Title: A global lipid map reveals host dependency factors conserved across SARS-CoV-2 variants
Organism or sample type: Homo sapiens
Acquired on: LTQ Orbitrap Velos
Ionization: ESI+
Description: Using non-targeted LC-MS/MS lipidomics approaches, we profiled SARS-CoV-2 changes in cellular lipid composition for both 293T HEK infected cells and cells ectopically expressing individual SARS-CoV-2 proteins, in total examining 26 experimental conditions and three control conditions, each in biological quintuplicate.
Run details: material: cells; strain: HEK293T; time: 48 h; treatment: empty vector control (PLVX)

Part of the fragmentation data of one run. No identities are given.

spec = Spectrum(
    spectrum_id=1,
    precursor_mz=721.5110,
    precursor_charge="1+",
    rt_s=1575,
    x=[184.0346, 397.3768, 581.7107, 595.2185, 597.5697, 639.4528, 661.6678, 663.5212, 702.6837, 703.8206],
    i=[100.0, 57.4, 45.0, 68.4, 33.9, 35.4, 36.1, 53.7, 80.3, 80.0]
)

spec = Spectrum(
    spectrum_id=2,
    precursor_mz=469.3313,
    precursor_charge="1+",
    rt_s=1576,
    x=[171.0045, 327.3598, 329.2277, 384.0073, 387.1847, 401.1068, 409.1124, 411.2794, 451.2995, 469.3367],
    i=[6.9, 4.9, 100.0, 4.4, 29.0, 9.7, 12.9, 13.5, 16.0, 56.1]
)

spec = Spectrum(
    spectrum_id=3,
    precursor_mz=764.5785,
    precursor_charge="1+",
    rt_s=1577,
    x=[465.4449, 467.4789, 491.4827, 493.4563, 519.5159, 521.5025, 547.4901, 549.5675, 746.6562, 747.6819],
    i=[35.2, 23.2, 23.0, 100.0, 29.8, 51.1, 31.7, 28.9, 28.5, 21.3]
)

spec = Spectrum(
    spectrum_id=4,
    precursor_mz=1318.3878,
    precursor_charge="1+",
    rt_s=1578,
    x=[435.2827, 1038.8512, 1221.2833, 1259.0071, 1267.7770, 1301.1198],
    i=[17.9, 12.9, 46.1, 100.0, 9.4, 67.4]
)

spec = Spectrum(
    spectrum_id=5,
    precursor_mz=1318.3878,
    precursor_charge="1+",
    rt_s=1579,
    x=[447.4802, 720.7616, 839.0307, 882.6146, 915.5203, 1065.7831, 1225.8674, 1257.8312, 1279.0433, 1299.9010],
    i=[10.4, 10.3, 27.0, 11.4, 10.9, 36.1, 10.0, 39.5, 14.9, 100.0]
)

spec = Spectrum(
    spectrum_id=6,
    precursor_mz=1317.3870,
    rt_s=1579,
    x=[766.9420, 1078.9301, 1118.0206, 1185.1831, 1185.9429, 1243.5129, 1257.4807, 1267.0219, 1299.2032, 1299.8920],
    i=[23.1, 24.9, 39.9, 79.9, 27.4, 27.9, 43.0, 23.4, 75.7, 100.0]
)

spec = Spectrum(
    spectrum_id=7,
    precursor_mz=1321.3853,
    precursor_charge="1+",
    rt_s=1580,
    x=[714.6323, 925.8655, 1159.5308, 1199.5079, 1233.2198, 1261.0908, 1266.9674, 1276.6492, 1279.3110, 1302.9697],
    i=[25.4, 46.1, 69.2, 75.2, 100.0, 43.4, 27.1, 35.6, 41.6, 79.8]
)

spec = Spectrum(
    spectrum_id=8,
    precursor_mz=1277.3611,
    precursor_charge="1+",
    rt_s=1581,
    x=[281.0649, 341.0371, 355.0663, 357.1283, 429.0441, 430.1202, 431.0266, 503.0947, 504.2231, 505.2717],
    i=[49.9, 56.0, 98.1, 29.3, 100.0, 40.7, 70.7, 54.3, 50.9, 30.9]
)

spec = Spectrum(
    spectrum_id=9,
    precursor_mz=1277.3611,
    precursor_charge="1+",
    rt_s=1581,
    x=[266.9804, 280.9393, 341.0575, 342.0314, 355.0183, 356.0087, 429.0151, 430.0722, 503.1511, 504.1151],
    i=[28.5, 54.6, 62.8, 28.5, 100.0, 52.4, 94.3, 46.1, 65.3, 30.3]
)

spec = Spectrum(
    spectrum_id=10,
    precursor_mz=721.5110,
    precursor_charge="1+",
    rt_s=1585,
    x=[184.0709, 397.3061, 437.4166, 595.3864, 639.3362, 661.0089, 663.0958, 680.1691, 702.9540, 703.7114],
    i=[100.0, 33.5, 29.3, 47.4, 34.6, 30.5, 33.8, 29.3, 77.2, 76.5]
)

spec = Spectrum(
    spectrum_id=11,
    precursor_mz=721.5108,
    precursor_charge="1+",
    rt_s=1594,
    x=[184.0003, 366.2801, 397.2633, 581.4736, 597.4305, 661.6443, 663.3610, 702.6726, 703.6925, 704.5240],
    i=[100.0, 20.8, 43.1, 18.7, 18.6, 20.5, 14.9, 39.3, 38.3, 14.3]
)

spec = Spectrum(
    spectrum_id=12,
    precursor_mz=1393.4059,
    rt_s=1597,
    x=[1095.1001, 1122.0735, 1239.3899, 1333.2903, 1335.2534, 1375.2725, 1376.3182],
    i=[88.9, 25.6, 100.0, 70.4, 42.3, 8.8, 43.5]
)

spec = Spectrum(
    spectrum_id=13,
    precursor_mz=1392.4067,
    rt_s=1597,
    x=[693.3760, 1136.4005, 1248.2267, 1333.1475, 1334.8102, 1337.2943, 1342.2217, 1360.1387, 1374.2190, 1375.1925],
    i=[64.3, 79.2, 61.3, 98.5, 60.1, 31.7, 83.0, 100.0, 34.9, 65.9]
)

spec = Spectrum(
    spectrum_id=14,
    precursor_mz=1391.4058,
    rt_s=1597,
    x=[871.6938, 885.5260, 927.3523, 939.0731, 1026.6097, 1101.0638, 1303.3589, 1323.4446, 1373.4187, 1374.1537],
    i=[13.7, 22.6, 14.2, 21.5, 25.7, 30.9, 27.0, 24.7, 54.9, 100.0]
)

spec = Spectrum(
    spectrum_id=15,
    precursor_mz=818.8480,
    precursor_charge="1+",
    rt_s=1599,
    x=[551.6277, 552.2922, 605.6016],
    i=[100.0, 35.7, 18.1]
)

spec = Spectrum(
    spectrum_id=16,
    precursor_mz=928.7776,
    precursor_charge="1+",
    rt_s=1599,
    x=[643.4714, 644.5648, 646.4141, 664.5178, 671.5388, 672.6271, 690.5771, 870.7310, 910.7620, 911.7245],
    i=[11.2, 19.9, 9.9, 23.6, 14.8, 20.2, 9.1, 10.6, 100.0, 22.5]
)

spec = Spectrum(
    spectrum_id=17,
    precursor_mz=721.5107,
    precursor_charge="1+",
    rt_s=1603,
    x=[184.0384, 306.3808, 356.4055, 397.3193, 597.6544, 639.4083, 661.6013, 663.7931, 702.8077, 703.7758],
    i=[37.6, 16.1, 15.8, 15.6, 14.7, 17.3, 65.2, 26.1, 60.2, 100.0]
)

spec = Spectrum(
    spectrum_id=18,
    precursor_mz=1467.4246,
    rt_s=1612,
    x=[599.3561, 875.5228, 903.0303, 903.6442, 1213.6713, 1404.2493, 1407.4044, 1428.6862, 1449.3452, 1450.2943],
    i=[43.0, 61.4, 73.7, 49.3, 59.4, 80.7, 95.3, 36.2, 100.0, 40.4]
)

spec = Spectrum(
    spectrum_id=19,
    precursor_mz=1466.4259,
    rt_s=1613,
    x=[585.5129, 877.4467, 901.5366, 1108.8073, 1125.0928, 1375.7474, 1406.5985, 1409.1387, 1429.8445, 1448.7321],
    i=[14.4, 74.4, 48.8, 22.8, 24.9, 20.4, 28.2, 41.2, 17.7, 100.0]
)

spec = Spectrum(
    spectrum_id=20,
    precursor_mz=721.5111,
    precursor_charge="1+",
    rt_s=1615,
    x=[183.9447, 397.2413, 581.6522, 597.3911, 635.6139, 639.3853, 660.7321, 663.4099, 702.6733, 703.6804],
    i=[91.4, 34.3, 34.4, 30.7, 28.1, 48.7, 41.3, 49.4, 45.5, 100.0]
)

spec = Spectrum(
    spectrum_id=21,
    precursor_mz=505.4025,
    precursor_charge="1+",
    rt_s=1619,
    x=[224.9741, 253.0142, 283.0958, 387.4024, 388.9584, 423.0228, 445.1582, 487.4297, 488.3651, 496.8084],
    i=[16.3, 56.7, 26.6, 17.6, 15.7, 37.7, 33.6, 100.0, 49.0, 33.3]
)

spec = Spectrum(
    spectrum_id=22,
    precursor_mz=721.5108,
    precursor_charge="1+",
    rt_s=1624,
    x=[183.9630, 366.3281, 595.4565, 597.4794, 639.1306, 652.9033, 661.3951, 663.3876, 702.8666, 703.7883],
    i=[100.0, 35.3, 33.1, 44.3, 29.1, 33.7, 59.0, 27.8, 81.1, 88.8]
)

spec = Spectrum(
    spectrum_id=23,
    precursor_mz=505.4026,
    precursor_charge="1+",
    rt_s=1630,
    x=[252.9732, 417.4123, 437.1076, 445.4798, 446.4965, 447.4167, 462.4625, 486.3878, 487.4153, 488.5098],
    i=[58.1, 16.8, 17.9, 22.8, 22.3, 35.8, 16.6, 17.2, 100.0, 56.8]
)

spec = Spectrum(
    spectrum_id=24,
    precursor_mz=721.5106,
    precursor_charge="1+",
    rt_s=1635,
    x=[183.9823, 338.3646, 397.2132, 465.2520, 653.4786, 660.9376, 661.5494, 663.6226, 702.8349, 703.6545],
    i=[100.0, 15.6, 37.6, 14.9, 16.0, 14.8, 16.3, 29.3, 38.8, 46.9]
)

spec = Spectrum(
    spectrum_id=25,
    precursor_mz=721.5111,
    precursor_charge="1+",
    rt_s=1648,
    x=[184.1218, 365.4147, 366.4228, 383.4583, 397.4038, 634.7443, 660.6281, 661.6738, 663.6090, 702.8051],
    i=[71.7, 41.9, 38.1, 40.3, 46.9, 55.1, 49.0, 58.1, 45.7, 100.0]
)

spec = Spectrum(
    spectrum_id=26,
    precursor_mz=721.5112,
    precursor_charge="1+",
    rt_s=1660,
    x=[183.9967, 366.4146, 397.2840, 533.5242, 581.3754, 660.8100, 661.7201, 663.4257, 702.6783, 703.6887],
    i=[78.9, 28.6, 33.6, 27.0, 32.1, 51.3, 40.9, 63.7, 100.0, 68.6]
)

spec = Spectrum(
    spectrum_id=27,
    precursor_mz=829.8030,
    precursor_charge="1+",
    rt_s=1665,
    x=[523.9009, 546.6596, 569.8257, 570.4606, 571.1483, 572.2587, 600.5658, 812.7561],
    i=[100.0, 2.5, 21.5, 45.0, 76.3, 4.1, 2.9, 12.4]
)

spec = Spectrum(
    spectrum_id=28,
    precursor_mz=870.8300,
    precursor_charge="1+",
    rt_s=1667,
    x=[541.5995, 588.2778, 613.5776, 710.8949, 810.6143, 812.6855, 813.6215, 851.6937, 852.8073, 853.8608],
    i=[95.5, 34.0, 100.0, 36.9, 47.4, 81.6, 43.9, 80.2, 67.9, 70.3]
)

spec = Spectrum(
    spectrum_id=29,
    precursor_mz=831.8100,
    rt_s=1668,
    x=[523.4592, 524.4643, 525.4645, 570.6220, 571.5703, 572.5403, 575.5497, 603.5123, 813.9100, 814.7518],
    i=[9.8, 26.6, 20.7, 33.9, 98.9, 100.0, 2.7, 2.2, 3.5, 9.6]
)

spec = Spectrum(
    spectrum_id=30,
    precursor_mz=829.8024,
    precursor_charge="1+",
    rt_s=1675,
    x=[523.5344, 524.5356, 570.6352, 571.6028, 572.5101, 573.5273, 574.5200, 575.5372, 601.6381, 813.7215],
    i=[14.0, 24.8, 51.0, 100.0, 4.7, 5.8, 2.9, 2.2, 2.4, 6.4]
)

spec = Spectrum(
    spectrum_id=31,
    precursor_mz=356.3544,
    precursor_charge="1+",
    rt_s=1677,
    x=[106.1450, 170.0997, 227.1691, 278.9927],
    i=[100.0, 14.9, 62.4, 27.7]
)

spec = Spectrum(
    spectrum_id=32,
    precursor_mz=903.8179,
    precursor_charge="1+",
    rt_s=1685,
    x=[580.5846, 603.6240, 604.5353, 623.5181, 629.7125, 630.6814, 647.5045, 843.5762, 885.7117, 886.8379],
    i=[18.4, 15.1, 29.3, 17.8, 20.6, 18.8, 22.2, 30.1, 21.7, 100.0]
)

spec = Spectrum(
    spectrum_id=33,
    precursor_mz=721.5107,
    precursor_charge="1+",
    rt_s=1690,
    x=[184.0988, 351.2912, 352.2783, 397.2758, 539.3962, 638.9190, 661.6454, 663.4662, 702.5520, 703.6172],
    i=[64.9, 81.6, 100.0, 53.8, 24.2, 26.0, 40.6, 33.9, 36.9, 77.8]
)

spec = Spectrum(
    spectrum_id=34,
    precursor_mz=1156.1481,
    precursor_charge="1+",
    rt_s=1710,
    x=[268.3017, 338.3075, 339.3107, 605.6020, 606.6050],
    i=[10.1, 25.5, 5.5, 100.0, 48.8]
)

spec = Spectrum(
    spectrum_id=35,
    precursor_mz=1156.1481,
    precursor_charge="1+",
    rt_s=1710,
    x=[268.3084, 338.3506, 605.6925, 606.3278, 1138.0938],
    i=[3.9, 12.1, 100.0, 40.3, 8.2]
)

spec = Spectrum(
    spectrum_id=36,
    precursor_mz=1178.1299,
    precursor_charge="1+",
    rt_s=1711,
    x=[130.9040, 131.0154, 131.1268, 840.8287, 1160.1205, 1178.1296],
    i=[5.3, 4.5, 1.0, 0.7, 0.8, 100.0]
)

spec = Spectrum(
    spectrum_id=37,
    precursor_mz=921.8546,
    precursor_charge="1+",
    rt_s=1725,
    x=[341.2428, 563.5455, 601.4942, 637.5258, 639.4907, 643.4271, 651.4125, 665.6281, 669.3523, 903.7422],
    i=[48.0, 94.2, 33.9, 89.6, 100.0, 41.7, 37.2, 62.7, 35.1, 48.3]
)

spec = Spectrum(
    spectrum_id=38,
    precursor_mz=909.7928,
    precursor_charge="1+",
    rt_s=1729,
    x=[597.5818, 599.5119, 601.5468, 603.5198, 605.5643, 625.5333, 627.5320, 629.5372, 653.5560, 909.7835],
    i=[4.3, 14.2, 6.7, 9.1, 12.1, 75.9, 88.3, 5.3, 22.9, 100.0]
)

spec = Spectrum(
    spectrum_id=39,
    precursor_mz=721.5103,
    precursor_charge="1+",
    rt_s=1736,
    x=[184.0214, 397.3149, 545.3168, 571.3068, 597.5676, 661.5830, 663.3807, 701.7842, 702.8943, 703.7468],
    i=[100.0, 34.1, 21.6, 21.3, 18.6, 51.2, 58.6, 18.4, 95.7, 87.2]
)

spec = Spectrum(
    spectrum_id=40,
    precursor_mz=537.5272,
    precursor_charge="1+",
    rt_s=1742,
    x=[126.9741, 141.0451, 155.1250, 169.0924, 225.1599, 239.2231, 263.2346, 281.2267, 297.2372, 537.5215],
    i=[17.4, 23.8, 26.3, 29.6, 33.7, 17.6, 34.6, 100.0, 39.0, 26.7]
)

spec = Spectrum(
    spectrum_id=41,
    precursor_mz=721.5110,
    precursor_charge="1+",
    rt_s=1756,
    x=[183.9769, 397.3275, 581.6251, 589.3968, 635.5478, 636.3734, 661.5457, 663.5951, 702.7408, 703.6774],
    i=[100.0, 70.3, 18.5, 21.6, 24.6, 18.7, 74.2, 41.8, 35.0, 71.7]
)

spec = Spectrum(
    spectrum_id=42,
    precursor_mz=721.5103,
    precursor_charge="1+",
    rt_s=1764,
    x=[183.9674, 397.3403, 573.5197, 597.5685, 636.2577, 660.8928, 661.5170, 663.4408, 702.9579, 703.7139],
    i=[99.2, 72.4, 25.7, 24.1, 36.7, 37.1, 37.5, 84.9, 100.0, 81.5]
)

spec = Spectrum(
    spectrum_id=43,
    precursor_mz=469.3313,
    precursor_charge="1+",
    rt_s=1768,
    x=[171.0273, 212.1993, 329.1695, 384.1518, 387.2250, 398.3463, 401.1277, 411.2675, 451.3854, 452.4359],
    i=[5.6, 3.0, 100.0, 2.7, 11.2, 2.6, 2.3, 21.3, 9.1, 6.9]
)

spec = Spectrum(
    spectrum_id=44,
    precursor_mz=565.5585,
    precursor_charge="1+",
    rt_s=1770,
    x=[127.1294, 141.1446, 155.1199, 169.1981, 197.0799, 281.2453, 291.3383, 297.3072, 309.2582, 325.3359],
    i=[14.6, 21.8, 19.8, 23.8, 18.8, 59.1, 35.3, 37.9, 100.0, 16.5]
)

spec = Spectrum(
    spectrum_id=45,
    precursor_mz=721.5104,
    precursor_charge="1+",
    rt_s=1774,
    x=[184.0833, 185.1581, 397.3510, 647.7756, 660.7930, 661.5557, 663.5239, 702.5891, 703.7887, 704.6784],
    i=[75.0, 35.3, 32.8, 18.0, 26.6, 24.1, 73.3, 37.7, 100.0, 35.0]
)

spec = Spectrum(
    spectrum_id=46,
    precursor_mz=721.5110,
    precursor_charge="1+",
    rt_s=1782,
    x=[184.0785, 397.3239, 580.9558, 597.4846, 638.9932, 653.2404, 661.4999, 663.5302, 703.0706, 704.0179],
    i=[99.7, 41.1, 34.3, 29.9, 30.5, 45.2, 37.2, 85.0, 100.0, 42.4]
)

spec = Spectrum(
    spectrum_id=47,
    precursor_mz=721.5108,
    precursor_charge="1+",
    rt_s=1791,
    x=[184.0789, 397.4471, 623.5788, 639.2219, 647.6237, 653.0720, 661.3884, 663.4145, 702.7089, 703.6475],
    i=[60.2, 100.0, 32.9, 63.8, 29.4, 44.0, 33.4, 98.9, 38.6, 94.7]
)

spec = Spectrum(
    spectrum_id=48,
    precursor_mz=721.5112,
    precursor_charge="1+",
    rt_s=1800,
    x=[184.0033, 366.3827, 397.2841, 581.4181, 639.2872, 653.2195, 663.2570, 702.6289, 703.5222, 704.4535],
    i=[87.3, 33.2, 55.5, 30.1, 96.8, 38.7, 79.0, 38.1, 100.0, 40.2]
)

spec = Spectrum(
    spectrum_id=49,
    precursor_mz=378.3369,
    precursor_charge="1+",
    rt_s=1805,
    x=[247.2946, 261.1816, 272.3067, 293.1506, 303.3427, 318.3780, 320.1720, 334.0233, 360.3322, 361.3621],
    i=[19.4, 19.4, 18.5, 27.1, 21.3, 35.3, 36.3, 18.8, 100.0, 26.1]
)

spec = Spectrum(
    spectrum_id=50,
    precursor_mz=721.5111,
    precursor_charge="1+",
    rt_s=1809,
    x=[184.0187, 397.3035, 581.4204, 636.2499, 638.9224, 653.3345, 661.1898, 663.4231, 702.6430, 703.5717],
    i=[71.0, 94.7, 31.7, 27.8, 58.3, 33.2, 58.0, 100.0, 37.9, 57.1]
)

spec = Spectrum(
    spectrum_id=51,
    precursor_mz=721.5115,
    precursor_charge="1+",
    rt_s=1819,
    x=[184.0676, 397.2618, 577.1397, 597.6444, 636.4353, 653.3488, 661.3752, 663.3483, 702.8771, 703.8885],
    i=[53.5, 83.0, 33.8, 48.7, 39.8, 39.7, 54.6, 100.0, 57.8, 37.4]
)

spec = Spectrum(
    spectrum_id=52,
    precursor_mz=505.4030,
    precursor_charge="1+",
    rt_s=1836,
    x=[253.0374, 341.1308, 389.3334, 423.1129, 437.1749, 445.3963, 447.3137, 486.5653, 487.5406, 488.4875],
    i=[31.8, 24.6, 21.9, 100.0, 58.2, 59.0, 85.8, 22.2, 85.5, 71.1]
)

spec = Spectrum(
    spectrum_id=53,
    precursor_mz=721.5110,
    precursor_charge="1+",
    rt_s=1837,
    x=[184.0291, 184.9672, 397.2188, 581.2084, 601.4919, 636.4374, 639.0922, 653.1583, 663.5643, 703.7001],
    i=[100.0, 38.6, 76.4, 65.9, 60.6, 52.7, 84.3, 49.2, 71.1, 54.4]
)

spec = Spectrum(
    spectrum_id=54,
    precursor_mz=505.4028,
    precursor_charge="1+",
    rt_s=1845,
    x=[370.8377, 417.4693, 423.0628, 437.3483, 445.2359, 447.3823, 486.8679, 487.5544, 488.5500, 497.1037],
    i=[27.0, 27.7, 98.4, 44.9, 100.0, 94.9, 29.6, 98.2, 74.3, 37.7]
)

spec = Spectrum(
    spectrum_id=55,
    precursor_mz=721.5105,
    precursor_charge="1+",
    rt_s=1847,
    x=[184.0328, 397.2929, 581.2014, 597.5499, 636.0529, 639.2762, 653.2455, 661.5215, 663.4324, 703.6958],
    i=[70.3, 56.3, 60.4, 37.3, 39.5, 42.6, 34.7, 46.1, 100.0, 99.9]
)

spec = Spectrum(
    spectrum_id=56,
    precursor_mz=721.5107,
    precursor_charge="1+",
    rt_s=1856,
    x=[183.9742, 397.3052, 580.9713, 636.2330, 639.3101, 653.1556, 661.2252, 663.4947, 703.0020, 703.7299],
    i=[100.0, 53.2, 50.4, 48.5, 55.1, 32.2, 33.7, 75.1, 39.8, 34.4]
)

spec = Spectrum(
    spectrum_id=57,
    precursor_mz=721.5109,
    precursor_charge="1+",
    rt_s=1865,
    x=[184.1022, 397.3458, 571.3562, 636.6093, 639.4103, 653.3170, 661.6542, 663.4858, 665.9100, 678.4399],
    i=[89.1, 40.2, 43.6, 31.3, 100.0, 45.4, 52.5, 62.7, 34.9, 30.9]
)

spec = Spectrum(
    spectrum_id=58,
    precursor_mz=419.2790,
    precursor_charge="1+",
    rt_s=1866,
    x=[85.0987, 127.0878, 255.0006, 268.9585, 275.2678, 293.1555, 336.3780, 337.0508, 361.2169, 401.3836],
    i=[7.2, 7.8, 70.7, 100.0, 6.1, 6.5, 6.3, 20.8, 5.6, 16.5]
)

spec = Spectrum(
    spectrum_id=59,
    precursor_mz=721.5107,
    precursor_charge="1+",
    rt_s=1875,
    x=[395.2003, 581.3733, 639.3150, 652.9746, 661.2468, 663.3652, 675.7020, 677.9645, 702.8696, 703.5678],
    i=[21.6, 28.4, 100.0, 27.0, 54.0, 74.8, 19.4, 19.1, 32.5, 31.6]
)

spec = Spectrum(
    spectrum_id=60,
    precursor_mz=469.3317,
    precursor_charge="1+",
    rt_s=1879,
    x=[171.0537, 329.1962, 343.2623, 352.4153, 384.3175, 387.1448, 408.9824, 411.3065, 451.3991, 469.3279],
    i=[4.7, 100.0, 3.5, 2.6, 4.9, 14.1, 3.9, 20.8, 5.3, 77.8]
)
